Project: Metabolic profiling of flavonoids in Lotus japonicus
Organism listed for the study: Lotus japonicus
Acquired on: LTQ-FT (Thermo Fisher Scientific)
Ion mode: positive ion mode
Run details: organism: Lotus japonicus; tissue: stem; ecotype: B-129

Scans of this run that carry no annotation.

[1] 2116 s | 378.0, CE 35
308.0: 3
309.2: 25
310.0: 100
311.0: 12

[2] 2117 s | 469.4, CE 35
147.2: 12
235.3: 93
289.3: 16
291.3: 12
306.5: 13
307.3: 42
317.1: 14
345.2: 19
355.3: 13
375.4: 15
382.2: 45
411.1: 13
412.2: 22
423.2: 17
424.2: 20
425.3: 32
427.1: 28
428.0: 15
433.3: 24
434.0: 13
435.1: 18
436.7: 14
439.2: 24
450.0: 26
451.0: 100
452.1: 47
453.1: 16
458.8: 19

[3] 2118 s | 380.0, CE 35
309.9: 16
310.9: 39
311.9: 100
313.1: 10

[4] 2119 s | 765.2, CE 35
251.3: 9
279.3: 12
291.2: 21
311.2: 84
323.1: 100
325.3: 22
335.2: 7
341.0: 23
347.1: 7
353.3: 7
376.9: 6
377.8: 11
401.1: 16
419.2: 7
505.1: 8
523.1: 26
541.1: 41
553.1: 7
558.6: 16
559.2: 77
571.1: 7
588.9: 20
603.1: 20
604.3: 7
681.1: 7
717.1: 6
735.1: 45
745.2: 8

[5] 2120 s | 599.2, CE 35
410.4: 2
419.1: 2
461.0: 24
478.9: 12
485.3: 5
515.0: 3
527.1: 11
545.0: 9
563.1: 100
564.1: 4
581.0: 86
582.1: 5

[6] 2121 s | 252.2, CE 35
173.1: 3
174.1: 2
175.1: 5
207.1: 100
208.2: 8
211.0: 5
235.0: 3

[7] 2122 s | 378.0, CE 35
308.0: 5
309.3: 27
310.0: 100
310.9: 15

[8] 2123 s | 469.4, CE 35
147.0: 25
235.3: 95
307.2: 29
325.3: 16
369.0: 15
382.2: 25
389.9: 16
395.7: 19
400.7: 13
422.5: 16
423.2: 21
424.1: 20
425.1: 35
426.3: 22
427.3: 24
428.2: 18
431.6: 20
433.0: 60
434.3: 22
438.4: 14
445.8: 17
449.5: 29
450.2: 61
451.1: 100
452.1: 68
453.3: 29
458.8: 54
460.0: 14

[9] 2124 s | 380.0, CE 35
310.0: 19
311.0: 41
312.0: 100
313.0: 12

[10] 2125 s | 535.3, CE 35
209.1: 8
229.1: 12
233.3: 25
251.0: 7
372.2: 7
373.1: 7
387.1: 17
401.5: 8
402.1: 9
413.1: 11
471.4: 8
475.1: 7
481.2: 9
488.1: 7
490.2: 13
493.3: 9
498.1: 15
499.2: 46
502.3: 11
503.2: 10
504.3: 19
515.6: 21
516.4: 75
517.1: 100
518.1: 22
519.1: 11
520.1: 9
524.6: 19

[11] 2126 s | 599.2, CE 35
410.3: 2
431.2: 2
461.2: 21
479.0: 10
485.2: 4
497.2: 3
515.1: 4
527.0: 10
539.2: 2
545.0: 10
563.1: 100
564.0: 5
581.0: 75
582.1: 6

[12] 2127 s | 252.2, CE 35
175.1: 5
195.2: 2
207.1: 100
208.1: 8
211.1: 5
233.2: 3

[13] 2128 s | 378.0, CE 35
308.0: 5
309.0: 16
309.9: 100
311.0: 13

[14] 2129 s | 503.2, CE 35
161.2: 6
175.1: 5
187.1: 2
217.2: 3
279.2: 2
291.1: 7
311.1: 57
323.2: 100
324.1: 2
341.0: 30
484.9: 4

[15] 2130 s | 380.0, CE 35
310.0: 25
311.0: 42
312.0: 100
313.0: 12
335.1: 6
360.1: 3

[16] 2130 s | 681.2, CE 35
287.2: 100
288.1: 13
329.2: 3
433.0: 94
434.1: 17
517.2: 3
535.0: 19
536.0: 4
645.1: 3
663.0: 4

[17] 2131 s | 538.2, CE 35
193.1: 2
279.2: 4
311.1: 28
312.2: 5
323.2: 19
324.1: 4
329.1: 3
340.9: 43
342.0: 4
358.9: 28
359.9: 3
502.3: 19
503.0: 100
504.0: 12
519.0: 3

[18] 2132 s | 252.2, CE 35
171.2: 4
173.1: 2
174.0: 2
175.1: 6
195.2: 2
207.1: 100
208.1: 11
210.9: 7

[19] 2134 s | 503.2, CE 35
161.1: 6
175.1: 6
179.2: 2
187.1: 2
217.0: 4
279.2: 4
291.2: 6
311.1: 53
312.0: 2
323.2: 100
324.2: 3
341.0: 30
484.9: 5

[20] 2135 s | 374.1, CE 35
127.0: 21
149.2: 2
157.1: 3
171.1: 4
175.1: 3
189.0: 5
194.8: 7
199.1: 8
212.6: 3
217.0: 17
218.0: 3
230.9: 19
235.0: 8
248.0: 6
249.0: 15
266.1: 10
303.0: 10
320.2: 4
320.9: 42
322.0: 8
327.2: 9
328.3: 3
338.8: 100
339.9: 16
355.2: 3

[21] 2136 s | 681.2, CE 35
287.1: 100
288.1: 13
432.9: 92
434.0: 17
517.2: 4
535.0: 17
536.0: 3
645.1: 3
663.1: 3

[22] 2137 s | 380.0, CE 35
293.2: 3
310.0: 18
310.9: 41
311.9: 100
313.0: 12
335.1: 45
336.1: 9
360.0: 4

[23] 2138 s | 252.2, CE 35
162.1: 4
171.1: 28
173.0: 3
174.1: 4
175.1: 5
179.1: 4
207.1: 100
208.2: 9
211.1: 4
215.1: 5
234.2: 2
243.2: 4

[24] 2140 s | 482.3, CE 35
285.2: 56
302.7: 3
319.1: 3
400.2: 2
411.1: 3
429.2: 100
439.9: 95
441.0: 14
442.0: 44
446.4: 23
447.2: 60
456.9: 4
457.6: 9
458.6: 3
459.5: 3
463.4: 4
464.7: 19

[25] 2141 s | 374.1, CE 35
127.1: 22
145.0: 3
157.0: 3
171.2: 6
175.2: 4
189.1: 4
194.9: 8
199.1: 6
217.0: 15
218.2: 2
230.4: 3
231.0: 13
234.8: 8
248.3: 9
249.0: 12
266.0: 7
303.0: 11
320.9: 43
321.9: 7
327.1: 8
328.2: 3
338.8: 100
340.0: 13
356.7: 2

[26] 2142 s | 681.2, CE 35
287.2: 97
288.2: 15
301.1: 3
319.2: 5
329.1: 2
337.1: 7
433.0: 100
434.1: 14
517.2: 4
535.0: 20
536.1: 3
562.0: 5
645.1: 7
663.2: 7

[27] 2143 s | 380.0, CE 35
310.0: 22
311.1: 45
312.0: 100
313.1: 13
335.1: 33
336.2: 5
360.0: 3

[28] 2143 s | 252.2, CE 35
171.2: 29
173.1: 3
174.2: 3
175.1: 5
179.0: 4
179.8: 2
197.3: 2
207.0: 100
208.1: 12
211.1: 7
215.1: 5
243.2: 6

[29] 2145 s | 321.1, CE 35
130.0: 5
188.2: 7
204.1: 2
205.1: 9
257.1: 4
275.1: 73
276.1: 13
285.0: 70
286.0: 12
303.1: 100
304.1: 16

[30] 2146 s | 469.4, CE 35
235.2: 27
289.2: 10
291.2: 10
307.1: 100
308.2: 10
320.1: 21
340.0: 18
349.0: 10
370.4: 6
379.2: 6
381.1: 6
387.0: 5
389.3: 5
396.1: 7
409.1: 7
411.0: 5
421.8: 8
423.2: 12
424.2: 9
425.1: 11
427.1: 6
433.2: 27
434.3: 8
438.8: 10
450.1: 26
451.0: 35
452.0: 12
460.0: 6

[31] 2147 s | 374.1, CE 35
127.0: 15
163.1: 4
171.2: 5
175.1: 3
189.1: 2
194.8: 6
199.1: 5
207.0: 21
211.1: 3
217.0: 11
230.9: 14
234.8: 7
248.2: 6
249.0: 10
265.9: 7
285.0: 4
303.0: 8
313.2: 4
320.9: 33
322.0: 7
327.1: 37
328.1: 15
329.1: 8
338.9: 100
339.9: 12
355.1: 7
356.1: 6
356.8: 29

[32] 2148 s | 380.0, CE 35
310.0: 18
311.0: 43
312.0: 100
312.9: 13
335.1: 7
361.2: 2

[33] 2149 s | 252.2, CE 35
116.9: 2
171.1: 5
174.0: 3
175.1: 5
207.1: 100
208.2: 11
211.1: 6

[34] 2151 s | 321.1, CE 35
130.1: 4
187.3: 2
188.2: 6
204.1: 2
205.2: 12
257.2: 4
275.1: 70
276.2: 11
285.0: 70
286.2: 9
303.1: 100
304.1: 19

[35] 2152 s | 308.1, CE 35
159.1: 7
174.1: 38
208.0: 12
244.1: 4
265.9: 2
272.0: 2
280.1: 4
290.0: 100
291.1: 11

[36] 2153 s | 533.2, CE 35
167.1: 15
187.1: 4
191.2: 5
199.1: 5
209.0: 3
217.1: 4
321.3: 6
341.1: 53
353.2: 100
354.1: 4
370.9: 52
372.0: 2
401.3: 2
513.2: 3
514.1: 2
515.1: 7
516.1: 2

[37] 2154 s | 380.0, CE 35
310.0: 15
311.0: 42
311.9: 100
313.0: 15

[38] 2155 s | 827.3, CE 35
287.1: 82
433.0: 100
594.9: 3
649.3: 17
650.2: 5
681.0: 3
809.2: 2

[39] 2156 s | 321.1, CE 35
130.2: 3
188.0: 9
205.2: 10
257.2: 3
275.1: 74
276.2: 12
285.1: 67
286.2: 13
303.1: 100
304.1: 13

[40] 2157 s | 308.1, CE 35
159.1: 7
174.1: 33
175.2: 2
208.0: 11
244.1: 4
280.0: 3
290.0: 100
291.0: 8

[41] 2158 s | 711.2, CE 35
317.1: 96
318.1: 17
359.2: 2
462.9: 100
464.0: 15
547.1: 4
565.0: 15
566.0: 4

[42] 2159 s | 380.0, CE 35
310.0: 16
311.0: 46
312.0: 100
313.0: 14

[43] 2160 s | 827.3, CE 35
287.1: 99
433.0: 100
595.0: 2
649.3: 13
650.4: 3
663.0: 2
681.1: 8
781.2: 15
782.1: 7
783.2: 2
807.1: 2
808.3: 5
809.3: 3

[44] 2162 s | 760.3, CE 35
273.1: 10
285.1: 18
297.3: 8
320.9: 5
339.0: 15
351.2: 22
369.1: 64
370.1: 4
381.1: 6
387.1: 75
388.0: 5
399.1: 9
404.9: 100
405.8: 8
411.2: 4
416.9: 5
423.2: 4
429.0: 6
434.9: 7
453.2: 5
459.0: 5
483.1: 5
495.1: 5
513.0: 9
531.0: 4
611.0: 5
689.0: 7
707.1: 4

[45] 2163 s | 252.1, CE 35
206.1: 95
207.1: 30
234.0: 100
235.0: 10

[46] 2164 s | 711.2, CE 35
317.2: 96
318.2: 14
359.0: 2
462.9: 100
463.9: 18
547.2: 4
564.9: 18
566.1: 4

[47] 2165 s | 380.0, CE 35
310.0: 22
311.0: 40
312.0: 100
313.0: 12

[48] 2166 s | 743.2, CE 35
267.2: 5
347.2: 61
348.1: 20
493.0: 100
494.0: 50
494.9: 9
539.4: 5
548.4: 7
563.3: 6
567.1: 16
568.1: 5
579.3: 36
580.1: 13
581.2: 42
582.2: 8
594.8: 13
596.1: 11
646.1: 5
660.7: 5
662.4: 5
683.5: 5
688.4: 7
693.0: 5
711.3: 9
723.4: 14
724.5: 21
725.3: 6
726.0: 8

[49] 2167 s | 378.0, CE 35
308.0: 5
309.1: 23
309.9: 100
311.0: 13

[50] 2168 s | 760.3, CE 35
219.3: 4
273.1: 10
285.2: 18
297.2: 7
309.1: 5
315.0: 4
320.7: 5
339.0: 17
351.1: 19
369.1: 61
381.2: 6
387.0: 88
388.0: 4
399.1: 8
404.9: 100
405.9: 8
411.0: 5
423.1: 5
429.2: 4
434.9: 10
453.1: 6
459.1: 4
483.0: 6
495.0: 7
513.1: 10
608.7: 6
689.2: 10
743.1: 10

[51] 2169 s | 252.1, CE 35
206.0: 88
207.1: 26
234.0: 100
235.0: 11
